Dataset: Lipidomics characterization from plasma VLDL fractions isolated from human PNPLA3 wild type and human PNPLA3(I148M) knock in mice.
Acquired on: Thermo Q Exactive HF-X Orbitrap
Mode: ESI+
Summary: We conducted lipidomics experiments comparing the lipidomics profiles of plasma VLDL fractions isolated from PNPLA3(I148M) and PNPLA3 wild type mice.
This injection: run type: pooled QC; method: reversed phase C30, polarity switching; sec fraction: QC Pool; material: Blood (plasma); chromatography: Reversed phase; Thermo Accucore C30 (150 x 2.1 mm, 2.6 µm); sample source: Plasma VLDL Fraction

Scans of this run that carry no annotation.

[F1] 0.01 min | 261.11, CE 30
50.70 27
65.15 30
65.17 30
70.78 29
73.77 31
81.02 33
84.32 27
86.48 29
92.41 34
179.31 26
190.27 28
218.77 25
224.30 100
225.28 27

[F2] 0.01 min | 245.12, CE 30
55.60 36
70.72 32
77.01 44
82.47 35
85.96 34
89.11 37
117.84 35
122.14 35
153.07 35
159.78 33
181.17 33
198.42 37
223.31 38
224.82 100

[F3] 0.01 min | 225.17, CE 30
51.47 36
54.65 39
62.65 37
70.83 38
77.05 37
77.09 36
84.14 37
107.61 39
121.65 44
125.65 38
132.73 38
135.16 38
195.51 43
225.05 100

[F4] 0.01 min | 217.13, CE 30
55.24 76
57.89 77
63.51 98
68.40 81
68.50 82
77.66 79
77.81 73
81.39 72
91.07 100
100.55 76
102.10 93
117.41 80
170.76 74
211.46 85

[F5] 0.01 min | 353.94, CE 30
50.41 39
64.00 40
66.13 40
77.54 46
79.18 47
90.77 48
139.14 38
194.02 41
221.18 51
224.65 100
234.37 45
248.05 42
276.61 49
301.48 51

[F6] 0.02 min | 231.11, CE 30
59.14 13
68.13 17
69.75 16
71.08 14
71.13 15
77.43 13
77.52 13
84.63 14
91.38 13
150.77 13
173.67 13
220.78 13
221.00 100
227.96 14

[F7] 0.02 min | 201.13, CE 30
50.03 80
52.86 91
58.83 84
66.53 95
68.58 100
71.83 87
78.03 100
81.74 78
115.26 88
136.93 85
168.36 87

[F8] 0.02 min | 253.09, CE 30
53.20 56
60.42 57
60.44 60
62.93 57
63.11 63
65.33 80
68.06 75
70.64 64
73.94 72
88.38 58
92.61 64
128.26 72
225.49 83
225.50 100

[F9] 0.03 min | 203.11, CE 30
50.97 74
63.41 85
72.70 88
86.69 100
101.11 75
128.69 73
131.04 97
132.77 78
135.38 76
171.73 93
195.96 76

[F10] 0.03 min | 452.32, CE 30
56.12 27
56.68 28
60.98 27
61.30 29
67.85 26
79.39 27
99.14 29
127.75 31
221.46 100
221.48 56
294.19 28
301.49 41
344.03 28
382.55 30

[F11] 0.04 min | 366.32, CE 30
51.93 43
62.97 56
68.17 46
68.21 49
68.77 51
69.27 43
80.77 52
89.71 49
91.65 44
95.60 46
103.23 48
133.48 48
223.82 100
280.37 44

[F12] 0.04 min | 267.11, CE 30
50.04 33
52.86 38
59.95 33
68.10 44
68.16 43
71.02 37
85.76 33
90.76 35
121.48 36
131.59 36
141.17 35
222.75 35
224.80 100
239.48 39

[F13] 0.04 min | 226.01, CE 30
55.92 40
56.53 43
56.95 37
68.12 37
77.02 36
80.61 35
94.87 37
98.35 37
113.25 36
141.40 35
200.73 41
206.46 44
215.84 37
224.39 100

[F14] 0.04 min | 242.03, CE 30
60.59 13
62.98 17
65.52 16
68.07 15
68.23 17
75.01 16
104.87 19
107.84 16
120.21 14
145.31 14
156.45 15
204.25 14
204.90 17
220.78 100

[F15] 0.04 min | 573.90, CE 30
85.04 18
100.08 17
102.79 18
134.24 16
173.15 18
220.76 29
220.77 100
248.63 17
256.79 18
301.48 20
301.50 18
453.06 17
459.86 20
515.03 18

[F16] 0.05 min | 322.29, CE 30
62.86 66
62.98 48
65.47 46
68.09 45
77.25 56
107.07 50
130.24 49
158.89 46
173.36 51
174.81 57
220.44 48
225.46 100
228.80 46
262.44 45

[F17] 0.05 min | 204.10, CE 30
63.95 84
65.41 87
65.44 80
65.51 91
83.50 99
91.44 90
102.40 91
107.48 81
107.58 88
107.64 98
110.29 85
145.45 82
155.24 95
176.53 100

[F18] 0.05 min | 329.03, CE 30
60.52 42
62.91 43
65.44 43
68.12 43
68.16 44
77.24 44
90.78 44
91.07 46
108.95 46
185.88 54
208.43 43
224.45 100
242.06 44
295.32 42

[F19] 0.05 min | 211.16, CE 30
52.91 71
56.79 92
63.48 90
66.17 84
74.34 75
77.19 96
88.40 75
91.07 100
91.89 76
126.25 76
134.81 80
145.51 85
196.95 86

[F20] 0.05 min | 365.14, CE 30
62.85 46
64.18 46
73.76 40
80.79 48
104.57 43
115.26 47
129.94 39
140.51 40
189.54 40
203.67 45
266.27 40
287.19 40
301.49 100
358.28 45

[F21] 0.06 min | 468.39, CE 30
50.70 13
62.95 13
63.63 13
65.40 14
77.26 13
88.14 14
96.52 13
134.00 15
164.72 14
174.89 14
199.30 16
221.08 100
233.60 15
301.48 25

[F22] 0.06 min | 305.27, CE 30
52.02 39
60.42 39
62.87 46
65.36 42
77.30 40
97.52 39
101.53 50
104.76 47
124.14 45
140.48 38
160.27 42
179.80 42
225.24 100
291.53 42

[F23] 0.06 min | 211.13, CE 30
55.34 82
61.82 77
62.88 75
74.45 83
77.15 83
77.23 100
77.26 77
91.47 80
107.66 80
108.07 78
122.82 88
176.56 82
177.95 81
183.48 92

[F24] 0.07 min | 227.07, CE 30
61.03 81
63.41 83
71.59 78
75.13 92
100.02 84
105.03 83
105.20 84
134.94 73
141.72 83
142.63 74
223.86 92
224.76 100

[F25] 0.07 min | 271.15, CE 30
52.26 16
65.32 19
68.34 18
71.21 19
74.28 19
77.47 19
78.28 18
88.74 20
100.93 18
108.87 18
137.25 17
137.50 16
220.68 50
220.69 100

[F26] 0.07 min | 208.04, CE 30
50.68 76
61.38 78
65.40 62
65.71 60
68.15 69
74.02 74
74.05 100
82.54 74
84.39 69
92.80 75
111.26 71
115.90 76
140.98 69
160.68 79

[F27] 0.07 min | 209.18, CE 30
50.57 79
65.98 100
68.76 78
71.65 74
71.69 85
80.67 79
92.13 82
104.93 84
127.82 80
147.25 93
153.80 76
156.02 75
156.59 74
186.01 76

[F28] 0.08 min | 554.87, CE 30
53.00 18
65.56 15
65.59 15
68.28 15
71.15 22
92.72 17
92.99 15
101.46 16
174.59 16
221.17 100
224.10 15
301.49 36
310.19 15
349.66 18

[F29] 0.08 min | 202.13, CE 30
58.93 77
63.34 73
64.80 77
65.57 80
68.01 80
71.06 80
74.58 74
77.24 100
88.51 77
92.72 90
103.43 74
137.43 85
137.50 77
183.67 88

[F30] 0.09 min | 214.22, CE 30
51.23 100
63.05 77
68.39 82
71.14 72
74.30 71
80.99 79
81.85 85
97.62 83
119.40 78
132.59 76
134.50 80
159.72 76
187.24 78
188.20 73
